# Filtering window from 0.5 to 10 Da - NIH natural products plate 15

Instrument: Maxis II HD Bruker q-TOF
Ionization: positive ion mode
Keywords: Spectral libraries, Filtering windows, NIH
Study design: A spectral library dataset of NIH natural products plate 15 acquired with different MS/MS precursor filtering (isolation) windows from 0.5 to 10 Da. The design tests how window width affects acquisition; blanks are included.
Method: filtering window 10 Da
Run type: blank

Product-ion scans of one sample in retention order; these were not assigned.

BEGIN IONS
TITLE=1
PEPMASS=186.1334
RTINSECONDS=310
75.0263 12
127.0936 42
141.9595 26
143.0885 18
145.1047 72
159.9691 11
161.1001 19
163.1148 100
164.1162 14
186.1310 20
END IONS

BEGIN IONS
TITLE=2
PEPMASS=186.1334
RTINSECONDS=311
127.0941 43
141.9588 27
143.0904 14
145.1044 82
159.9706 12
161.1008 24
163.1153 100
164.1169 13
181.1258 14
186.1305 22
END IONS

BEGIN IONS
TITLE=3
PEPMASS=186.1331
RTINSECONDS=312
61.0103 10
127.0931 41
141.9586 21
143.0874 15
145.1045 76
161.1004 21
163.1148 100
164.1166 14
181.1254 12
186.1307 16
END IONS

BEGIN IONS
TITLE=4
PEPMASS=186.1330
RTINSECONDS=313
127.0941 48
141.9586 22
143.0897 19
145.1045 61
159.9683 15
161.1012 17
163.1152 100
164.1165 19
181.1264 10
186.1316 13
END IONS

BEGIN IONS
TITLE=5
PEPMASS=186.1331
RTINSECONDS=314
127.0941 44
141.9594 20
143.0885 14
145.1040 60
161.0989 20
163.0397 10
163.1152 100
164.1171 15
181.1265 13
186.1310 17
END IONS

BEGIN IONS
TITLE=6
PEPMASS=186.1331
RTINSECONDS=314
127.0943 35
141.9595 17
143.0897 13
145.1044 60
159.9697 9
161.1005 12
163.1151 100
164.1173 13
181.1270 13
186.1305 14
END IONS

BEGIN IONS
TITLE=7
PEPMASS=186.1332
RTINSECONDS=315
127.0940 41
141.9590 20
145.1050 67
146.1065 10
159.9687 9
163.0404 9
163.1150 100
164.1171 10
181.1258 9
186.1313 16
END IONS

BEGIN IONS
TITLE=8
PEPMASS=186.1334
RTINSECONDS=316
127.0933 37
141.9585 19
143.0901 9
145.1042 68
159.9689 9
161.0981 9
163.1146 100
164.1182 15
181.1246 16
186.1302 19
END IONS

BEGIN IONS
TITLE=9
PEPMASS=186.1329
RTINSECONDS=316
75.0256 9
127.0942 43
141.9588 23
145.1045 74
146.1066 10
159.9712 8
163.1152 100
164.1164 12
181.1235 11
186.1308 17
END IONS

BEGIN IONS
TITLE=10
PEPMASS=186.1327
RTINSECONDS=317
79.0212 7
97.9694 8
127.0934 38
141.9586 22
145.1041 70
159.9701 10
163.1143 100
164.1156 13
181.1281 10
186.1314 13
END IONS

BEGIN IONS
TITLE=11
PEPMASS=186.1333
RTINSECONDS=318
61.0119 8
127.0941 36
141.9589 18
145.1046 68
146.1060 9
159.9670 8
163.1149 100
164.1150 8
181.1249 17
186.1310 16
END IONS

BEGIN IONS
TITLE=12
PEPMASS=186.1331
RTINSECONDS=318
127.0942 34
141.9572 19
145.1042 67
146.1080 12
159.9685 11
163.0396 8
163.1151 100
164.1169 12
181.1255 14
186.1303 21
END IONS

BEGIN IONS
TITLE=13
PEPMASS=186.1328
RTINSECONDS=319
75.0254 11
127.0936 46
141.9578 17
145.1040 72
146.1052 10
159.9680 12
163.1152 100
164.1176 16
181.1249 15
186.1315 18
END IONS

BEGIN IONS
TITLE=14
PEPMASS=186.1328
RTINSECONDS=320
61.0115 9
79.0221 7
127.0936 32
141.9592 19
145.1044 67
146.1061 7
163.1153 100
164.1161 12
181.1242 13
186.1293 16
END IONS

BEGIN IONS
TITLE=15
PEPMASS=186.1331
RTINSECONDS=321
75.0267 8
89.0408 7
127.0932 37
141.9586 15
145.1043 65
159.9701 11
163.1148 100
164.1167 12
181.1246 7
186.1312 14
END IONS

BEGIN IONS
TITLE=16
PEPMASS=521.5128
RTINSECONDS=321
150.9719 18
424.9841 28
433.4839 19
441.9207 18
451.4937 53
451.9981 20
480.4918 31
489.4757 20
498.4913 100
507.4928 21
END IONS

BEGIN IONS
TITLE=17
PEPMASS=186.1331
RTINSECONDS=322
75.0268 10
127.0938 37
141.9586 15
145.1041 58
159.9695 11
161.0991 14
163.1154 100
164.1160 14
181.1247 14
186.1315 13
END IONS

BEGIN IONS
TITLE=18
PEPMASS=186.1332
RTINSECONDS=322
75.0271 8
127.0943 39
141.9589 9
145.1041 61
159.9693 11
161.0994 13
163.1156 100
164.1170 13
181.1260 10
186.1310 14
END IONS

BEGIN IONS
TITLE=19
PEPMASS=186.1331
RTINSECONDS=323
127.0944 28
141.9584 15
143.0885 13
145.1052 74
146.1074 10
161.0990 15
163.1155 100
164.1162 14
181.1250 10
186.1305 19
END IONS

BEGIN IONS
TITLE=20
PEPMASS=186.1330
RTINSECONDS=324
127.0939 42
141.9584 19
143.0892 15
145.1043 75
159.9692 10
161.1003 21
163.1153 100
164.1156 14
181.1275 14
186.1308 21
END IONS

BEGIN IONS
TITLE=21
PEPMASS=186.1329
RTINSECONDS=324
127.0944 35
141.9590 18
143.0897 14
145.1042 62
146.1058 10
161.0997 18
163.1153 100
164.1172 13
181.1253 10
186.1297 13
END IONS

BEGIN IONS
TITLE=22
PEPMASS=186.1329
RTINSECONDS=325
127.0942 36
141.9591 18
143.0884 12
145.1049 66
146.1079 10
161.0985 13
163.1155 100
164.1170 16
181.1249 11
186.1308 18
END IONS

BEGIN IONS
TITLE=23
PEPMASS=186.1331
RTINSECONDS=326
127.0941 39
141.9584 16
143.0882 10
145.1049 72
146.1073 10
161.1007 13
163.1152 100
164.1178 13
181.1245 11
186.1315 14
END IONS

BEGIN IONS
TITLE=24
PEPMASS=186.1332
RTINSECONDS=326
75.0266 9
127.0941 40
141.9590 16
143.0910 12
145.1044 71
161.1004 12
163.1155 100
164.1164 13
181.1272 10
186.1303 15
END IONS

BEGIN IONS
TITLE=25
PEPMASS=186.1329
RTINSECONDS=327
127.0942 40
141.9581 14
145.1045 54
146.1059 9
159.9713 10
161.1000 14
163.1157 100
164.1176 13
181.1257 10
186.1303 18
END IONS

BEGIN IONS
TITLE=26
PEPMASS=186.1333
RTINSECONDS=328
79.0224 9
127.0938 35
141.9595 15
143.0887 8
145.1053 72
146.1061 11
163.1154 100
164.1169 15
181.1263 12
186.1319 16
END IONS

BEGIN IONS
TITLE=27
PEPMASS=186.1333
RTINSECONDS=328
89.0421 9
127.0948 45
141.9579 13
145.1044 67
146.1081 11
161.0997 9
163.1149 100
164.1171 14
181.1254 12
186.1310 18
END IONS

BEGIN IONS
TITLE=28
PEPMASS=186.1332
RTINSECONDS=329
75.0263 7
127.0944 35
141.9595 13
145.1044 60
146.1077 8
161.0989 10
163.1152 100
164.1170 10
181.1282 9
186.1315 16
END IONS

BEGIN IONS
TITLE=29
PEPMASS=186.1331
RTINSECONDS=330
127.0945 43
141.9582 18
143.0894 8
145.1049 69
146.1061 12
159.9690 10
163.1153 100
164.1169 9
181.1260 11
186.1314 19
END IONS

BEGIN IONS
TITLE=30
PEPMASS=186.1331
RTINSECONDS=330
127.0934 39
141.9579 13
145.1045 67
146.1054 7
159.9697 9
161.0995 8
163.1152 100
164.1178 12
181.1262 12
186.1316 16
END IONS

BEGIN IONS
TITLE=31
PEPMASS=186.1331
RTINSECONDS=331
75.0269 12
79.0211 8
127.0942 34
141.9584 18
145.1043 65
146.1065 10
163.1152 100
164.1179 13
181.1257 10
186.1296 16
END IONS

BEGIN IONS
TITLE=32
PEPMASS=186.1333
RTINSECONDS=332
75.0270 12
89.0421 8
127.0941 41
141.9600 10
145.1045 57
159.9671 8
163.1151 100
164.1159 14
181.1255 9
186.1318 17
END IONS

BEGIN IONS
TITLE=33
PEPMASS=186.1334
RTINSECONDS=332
127.0936 40
141.9586 17
145.1045 63
146.1057 8
159.9682 8
161.1003 9
163.1153 100
164.1173 14
181.1267 14
186.1308 16
END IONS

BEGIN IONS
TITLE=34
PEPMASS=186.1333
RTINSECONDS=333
61.0119 7
127.0940 42
141.9593 16
145.1043 72
146.1059 10
159.9704 8
163.1152 100
164.1174 15
181.1274 13
186.1308 15
END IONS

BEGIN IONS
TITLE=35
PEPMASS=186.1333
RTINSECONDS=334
75.0274 8
127.0943 39
128.0952 7
141.9591 13
145.1044 68
146.1079 8
163.1155 100
164.1174 13
181.1256 11
186.1306 17
END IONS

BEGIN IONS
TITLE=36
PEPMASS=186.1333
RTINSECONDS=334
99.0624 7
127.0934 42
141.9588 13
145.1047 73
146.1066 8
159.9681 7
163.1156 100
164.1155 10
181.1258 13
186.1304 17
END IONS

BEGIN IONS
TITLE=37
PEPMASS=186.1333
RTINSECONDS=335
75.0264 7
127.0943 34
128.0949 7
141.9586 17
145.1044 70
146.1070 8
163.1153 100
164.1166 13
181.1257 10
186.1311 15
END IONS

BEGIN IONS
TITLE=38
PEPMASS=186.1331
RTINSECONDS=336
75.0266 7
79.0206 6
127.0942 34
141.9595 16
145.1045 62
146.1061 8
163.1155 100
164.1171 11
181.1248 11
186.1320 12
END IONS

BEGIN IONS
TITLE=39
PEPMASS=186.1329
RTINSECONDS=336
75.0265 6
127.0942 42
141.9592 12
145.1053 71
146.1053 8
159.9710 6
163.1152 100
164.1177 13
181.1251 12
186.1322 18
END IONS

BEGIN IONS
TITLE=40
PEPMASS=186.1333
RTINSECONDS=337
75.0275 7
127.0939 41
141.9588 12
145.1043 66
146.1064 10
159.9695 7
163.1154 100
164.1176 13
181.1261 11
186.1307 16
END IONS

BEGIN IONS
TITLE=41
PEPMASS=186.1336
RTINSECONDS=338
75.0271 9
127.0939 36
141.9588 17
145.1047 68
146.1062 10
159.9695 7
163.1157 100
164.1170 16
181.1264 11
186.1317 16
END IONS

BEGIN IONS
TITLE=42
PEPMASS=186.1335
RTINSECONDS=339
75.0261 8
127.0940 42
141.9593 14
145.1047 64
146.1042 6
163.0382 6
163.1155 100
164.1162 13
181.1250 12
186.1319 17
END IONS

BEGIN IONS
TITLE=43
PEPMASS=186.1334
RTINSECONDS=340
75.0270 8
127.0939 41
141.9586 11
145.1043 60
146.1085 8
159.9678 6
163.1153 100
164.1170 15
181.1250 11
186.1309 17
END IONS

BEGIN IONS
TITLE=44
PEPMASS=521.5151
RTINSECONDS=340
95.0087 26
132.9830 22
395.4750 25
424.4730 36
442.4914 43
451.4836 38
498.4910 100
498.9908 35
507.4896 35
507.9953 20
END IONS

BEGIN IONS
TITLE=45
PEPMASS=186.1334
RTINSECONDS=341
75.0264 8
99.0614 7
127.0944 40
141.9596 11
145.1045 63
146.1071 11
163.1153 100
164.1173 14
181.1255 11
186.1324 15
END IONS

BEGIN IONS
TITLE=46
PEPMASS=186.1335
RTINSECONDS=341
75.0266 10
79.0221 8
127.0942 39
141.9594 13
145.1047 66
146.1057 10
163.1150 100
164.1170 15
181.1251 14
186.1311 18
END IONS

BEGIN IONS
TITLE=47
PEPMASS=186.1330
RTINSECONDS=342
61.0115 7
75.0262 6
99.0631 5
127.0943 35
141.9593 11
145.1047 58
163.1158 100
164.1165 12
181.1259 12
186.1308 15
END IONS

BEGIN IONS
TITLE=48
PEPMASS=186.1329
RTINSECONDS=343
75.0269 7
127.0940 40
141.9578 11
145.1044 73
146.1062 11
163.1153 100
164.1164 16
165.1138 7
181.1258 14
186.1310 17
END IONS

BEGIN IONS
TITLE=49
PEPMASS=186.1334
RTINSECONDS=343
61.0112 6
127.0947 43
141.9586 11
145.1051 72
146.1053 7
159.9706 6
163.1149 100
164.1176 16
181.1259 11
186.1312 16
END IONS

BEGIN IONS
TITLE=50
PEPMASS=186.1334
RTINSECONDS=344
99.0619 6
127.0938 44
141.9600 11
145.1048 71
146.1086 8
159.9694 7
163.1152 100
164.1167 13
181.1243 14
186.1312 16
END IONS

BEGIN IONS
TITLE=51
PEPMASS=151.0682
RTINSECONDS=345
79.0210 40
97.0087 21
113.9641 52
124.0159 24
128.0516 28
130.0046 26
132.0026 24
137.0565 62
149.0249 50
149.0604 100
END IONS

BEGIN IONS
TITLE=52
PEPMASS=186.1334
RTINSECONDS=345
61.0106 8
75.0273 8
99.0647 8
127.0940 52
141.9594 11
145.1048 69
163.1152 100
164.1176 13
181.1262 14
186.1320 15
END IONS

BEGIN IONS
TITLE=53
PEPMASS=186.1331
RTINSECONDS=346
75.0272 7
79.0214 7
127.0937 35
141.9586 13
145.1049 61
146.1048 9
163.1153 100
164.1169 13
181.1256 9
186.1305 17
END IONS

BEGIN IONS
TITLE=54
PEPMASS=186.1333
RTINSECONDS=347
75.0273 7
79.0220 6
127.0940 37
141.9598 11
145.1048 61
146.1050 8
163.1154 100
164.1178 14
181.1252 13
186.1303 15
END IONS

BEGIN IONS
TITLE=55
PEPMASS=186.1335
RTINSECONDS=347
75.0260 7
127.0937 37
141.9587 13
145.1045 65
146.1071 11
159.9697 6
163.1156 100
164.1167 12
181.1257 12
186.1320 15
END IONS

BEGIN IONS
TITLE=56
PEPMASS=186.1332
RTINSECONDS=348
75.0258 9
127.0938 37
141.9579 12
145.1044 71
146.1066 11
159.9700 7
163.1152 100
164.1185 12
181.1257 13
186.1308 20
END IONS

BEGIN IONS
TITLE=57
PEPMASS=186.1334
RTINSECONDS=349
75.0264 7
99.0632 6
127.0941 43
141.9593 15
145.1050 68
146.1072 10
163.1160 100
164.1168 13
181.1253 13
186.1315 19
END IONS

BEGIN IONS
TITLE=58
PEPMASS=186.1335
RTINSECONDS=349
75.0277 9
89.0423 6
127.0939 34
141.9586 10
145.1047 74
146.1067 10
163.1152 100
164.1164 13
181.1260 15
186.1307 17
END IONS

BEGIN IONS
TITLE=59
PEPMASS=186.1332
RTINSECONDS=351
75.0269 6
127.0939 42
141.9581 15
145.1049 65
146.1069 9
163.1152 100
164.1164 14
165.1118 6
181.1253 13
186.1311 17
END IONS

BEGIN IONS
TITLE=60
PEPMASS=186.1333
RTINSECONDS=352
75.0262 9
99.0619 7
127.0941 37
141.9573 11
145.1045 67
146.1066 9
163.1150 100
164.1165 13
181.1253 12
186.1304 17
END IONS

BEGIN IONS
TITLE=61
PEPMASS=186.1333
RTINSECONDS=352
61.0119 8
75.0260 10
127.0943 46
141.9590 10
145.1043 75
146.1071 11
163.1147 100
164.1182 14
181.1254 14
186.1297 18
END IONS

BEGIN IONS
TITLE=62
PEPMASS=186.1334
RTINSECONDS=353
61.0118 8
99.0633 7
127.0934 39
141.9600 10
145.1048 67
146.1056 10
163.1152 100
164.1180 13
181.1252 9
186.1309 20
END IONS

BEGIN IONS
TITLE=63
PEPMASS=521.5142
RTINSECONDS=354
95.0097 32
395.4799 24
424.4624 20
442.4843 64
451.4924 31
480.4744 24
480.5048 25
481.0365 17
498.4962 100
507.5059 28
END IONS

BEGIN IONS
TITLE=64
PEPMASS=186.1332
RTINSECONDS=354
61.0117 7
75.0260 7
127.0938 38
141.9597 12
145.1048 65
146.1068 7
163.1154 100
164.1171 14
181.1261 12
186.1317 15
END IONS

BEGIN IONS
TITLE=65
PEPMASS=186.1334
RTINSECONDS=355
61.0115 7
127.0938 39
128.0962 7
141.9590 9
145.1048 54
146.1076 8
163.1158 100
164.1177 14
181.1270 15
186.1311 13
END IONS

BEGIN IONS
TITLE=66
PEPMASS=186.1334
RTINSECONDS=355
75.0274 7
127.0938 38
128.0976 7
141.9597 10
145.1049 66
146.1078 12
163.1150 100
164.1173 12
181.1260 10
186.1311 16
END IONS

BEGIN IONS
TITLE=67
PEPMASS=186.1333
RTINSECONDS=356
75.0263 10
79.0217 7
127.0938 40
141.9590 9
145.1048 62
146.1069 9
163.1156 100
164.1169 10
181.1258 12
186.1316 18
END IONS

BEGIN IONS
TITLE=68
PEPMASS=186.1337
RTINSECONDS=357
61.0109 6
75.0266 8
127.0937 47
141.9587 10
145.1047 65
146.1066 10
163.1154 100
164.1164 11
181.1252 11
186.1308 16
END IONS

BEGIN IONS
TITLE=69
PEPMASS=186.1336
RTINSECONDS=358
61.0108 6
75.0277 10
127.0942 43
141.9586 11
145.1049 65
146.1052 8
163.1155 100
164.1173 14
181.1251 13
186.1313 16
END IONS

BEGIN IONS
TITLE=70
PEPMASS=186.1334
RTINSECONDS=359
75.0270 9
79.0218 7
127.0942 40
141.9583 10
145.1048 73
146.1081 10
163.1154 100
164.1165 12
181.1259 10
186.1303 15
END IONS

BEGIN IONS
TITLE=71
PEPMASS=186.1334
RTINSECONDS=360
75.0271 8
127.0943 40
141.9590 7
145.1048 70
146.1065 6
159.9724 6
163.1155 100
164.1176 16
181.1267 12
186.1310 16
END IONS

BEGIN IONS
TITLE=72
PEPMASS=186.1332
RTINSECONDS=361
75.0263 7
99.0624 7
127.0935 40
141.9592 8
145.1046 63
146.1069 11
163.1148 100
164.1178 14
181.1248 10
186.1304 17
END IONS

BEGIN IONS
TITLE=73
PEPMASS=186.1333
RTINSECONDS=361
75.0263 7
127.0942 36
128.0950 6
141.9598 9
145.1049 80
146.1066 10
163.1156 100
164.1169 11
181.1258 13
186.1314 15
END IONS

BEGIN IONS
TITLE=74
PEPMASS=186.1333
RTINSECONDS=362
75.0257 7
89.0427 6
127.0939 37
141.9588 9
145.1051 74
146.1065 7
163.1155 100
164.1176 12
181.1252 12
186.1319 17
END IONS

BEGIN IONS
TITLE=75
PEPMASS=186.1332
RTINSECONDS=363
75.0266 10
79.0214 8
127.0941 42
141.9594 11
145.1050 72
146.1045 8
163.1160 100
164.1167 12
181.1263 13
186.1305 17
END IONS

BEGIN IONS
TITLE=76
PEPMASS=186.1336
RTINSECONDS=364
61.0120 8
75.0260 8
127.0941 44
141.9580 7
145.1048 66
146.1084 9
163.1153 100
164.1175 13
181.1281 11
186.1308 13
END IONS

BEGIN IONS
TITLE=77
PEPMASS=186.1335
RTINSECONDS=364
61.0103 6
127.0938 36
128.0976 6
141.9584 10
145.1048 66
146.1065 9
163.1154 100
164.1181 12
181.1266 10
186.1316 18
END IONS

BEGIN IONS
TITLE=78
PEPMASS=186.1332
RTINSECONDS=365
61.0110 6
99.0636 6
127.0943 41
128.0958 7
145.1042 69
146.1058 7
163.1151 100
164.1159 12
181.1247 9
186.1308 20
END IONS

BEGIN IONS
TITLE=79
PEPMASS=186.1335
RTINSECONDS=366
75.0264 5
79.0220 6
127.0943 42
141.9588 8
145.1044 64
146.1075 7
163.1148 100
164.1179 14
181.1253 12
186.1312 13
END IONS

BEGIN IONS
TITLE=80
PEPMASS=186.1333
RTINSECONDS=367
61.0104 8
75.0260 8
127.0939 43
141.9589 8
145.1045 65
146.1056 10
163.1149 100
164.1178 15
181.1250 12
186.1308 16
END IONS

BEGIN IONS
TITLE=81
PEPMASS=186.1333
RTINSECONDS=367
127.0942 35
128.0957 6
141.9583 8
145.1044 65
146.1066 8
163.1152 100
164.1165 12
165.1126 6
181.1255 11
186.1318 16
END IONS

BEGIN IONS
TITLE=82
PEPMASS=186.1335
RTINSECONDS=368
75.0259 8
99.0628 7
127.0939 39
141.9585 7
145.1043 64
146.1070 8
163.1155 100
164.1172 13
181.1253 13
186.1302 13
END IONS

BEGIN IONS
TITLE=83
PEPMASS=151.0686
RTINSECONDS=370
78.9983 33
79.0253 46
105.0332 37
111.0809 34
122.0202 58
128.0512 41
134.9809 46
137.0553 100
149.0248 37
149.0588 89
END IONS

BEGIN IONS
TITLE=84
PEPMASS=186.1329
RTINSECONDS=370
61.0110 6
75.0263 11
127.0940 47
141.9594 8
145.1049 65
146.1062 9
163.1148 100
164.1172 15
181.1258 12
186.1322 18
END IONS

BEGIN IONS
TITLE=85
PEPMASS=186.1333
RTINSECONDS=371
61.0115 9
75.0271 9
127.0944 38
141.9596 8
145.1044 72
146.1059 8
163.1157 100
164.1187 12
181.1256 11
186.1302 15
END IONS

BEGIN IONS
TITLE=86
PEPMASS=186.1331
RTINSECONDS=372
79.0209 6
99.0623 7
127.0941 42
141.9583 8
145.1048 68
146.1066 11
163.1152 100
164.1175 12
181.1255 12
186.1309 16
END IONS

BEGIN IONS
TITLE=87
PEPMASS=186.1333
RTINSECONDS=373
61.0126 7
79.0214 7
127.0937 40
141.9590 8
145.1042 63
146.1071 8
163.1149 100
164.1176 13
181.1257 11
186.1316 15
END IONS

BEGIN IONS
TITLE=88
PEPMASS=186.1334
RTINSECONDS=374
99.0617 6
127.0934 43
128.0958 6
141.9596 8
145.1046 67
146.1071 8
163.1156 100
164.1172 11
181.1259 12
186.1310 16
END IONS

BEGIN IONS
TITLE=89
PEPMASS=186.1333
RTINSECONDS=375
61.0119 6
75.0269 6
127.0937 43
141.9591 6
145.1046 67
146.1067 12
163.1151 100
164.1176 14
181.1264 12
186.1320 16
END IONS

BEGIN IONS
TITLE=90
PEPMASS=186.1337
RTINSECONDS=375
75.0264 9
99.0620 6
127.0934 42
141.9588 8
145.1047 67
146.1067 11
163.1154 100
164.1173 13
181.1260 12
186.1310 15
END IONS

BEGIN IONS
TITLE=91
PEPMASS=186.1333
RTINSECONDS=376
61.0111 8
75.0261 9
99.0625 7
127.0941 44
145.1045 67
146.1063 8
163.1155 100
164.1172 14
181.1260 11
186.1308 16
END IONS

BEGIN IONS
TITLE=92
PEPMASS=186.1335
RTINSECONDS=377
75.0265 8
79.0211 5
127.0937 42
141.9589 6
145.1047 65
146.1068 9
163.1154 100
164.1170 12
181.1265 13
186.1310 18
END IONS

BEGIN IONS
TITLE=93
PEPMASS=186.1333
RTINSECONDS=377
61.0113 6
75.0271 10
127.0938 41
141.9586 6
145.1046 64
146.1081 10
163.1154 100
164.1169 12
181.1258 10
186.1310 15
END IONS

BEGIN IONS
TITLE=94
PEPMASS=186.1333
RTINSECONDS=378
61.0111 6
75.0266 9
127.0944 41
141.9581 6
145.1048 72
146.1066 10
163.1152 100
164.1172 16
181.1249 11
186.1307 15
END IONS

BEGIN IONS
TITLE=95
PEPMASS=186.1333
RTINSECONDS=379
75.0265 8
127.0939 39
128.0961 5
141.9583 6
145.1049 67
146.1066 9
163.1155 100
164.1163 11
181.1260 11
186.1315 18
END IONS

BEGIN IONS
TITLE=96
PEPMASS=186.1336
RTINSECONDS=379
61.0110 6
75.0268 9
99.0628 6
127.0939 34
145.1047 64
146.1069 10
163.1151 100
164.1162 13
181.1259 10
186.1306 15
END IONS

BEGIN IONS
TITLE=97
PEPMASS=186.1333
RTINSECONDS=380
61.0105 6
75.0272 6
127.0940 38
141.9599 6
145.1045 62
146.1070 10
163.1153 100
164.1169 14
181.1256 11
186.1305 15
END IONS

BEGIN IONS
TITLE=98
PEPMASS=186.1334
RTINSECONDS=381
61.0111 7
75.0272 6
127.0934 43
141.9579 7
145.1043 76
146.1057 11
163.1152 100
164.1174 16
181.1247 13
186.1320 18
END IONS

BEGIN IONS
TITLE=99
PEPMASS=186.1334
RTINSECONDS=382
75.0262 10
99.0622 7
127.0942 43
128.0961 7
145.1046 66
146.1062 10
163.1151 100
164.1171 14
181.1254 12
186.1318 17
END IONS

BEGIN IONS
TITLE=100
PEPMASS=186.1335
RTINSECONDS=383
75.0262 8
79.0223 7
99.0623 7
127.0941 42
145.1049 61
146.1068 7
163.1151 100
164.1170 12
181.1259 12
186.1312 14
END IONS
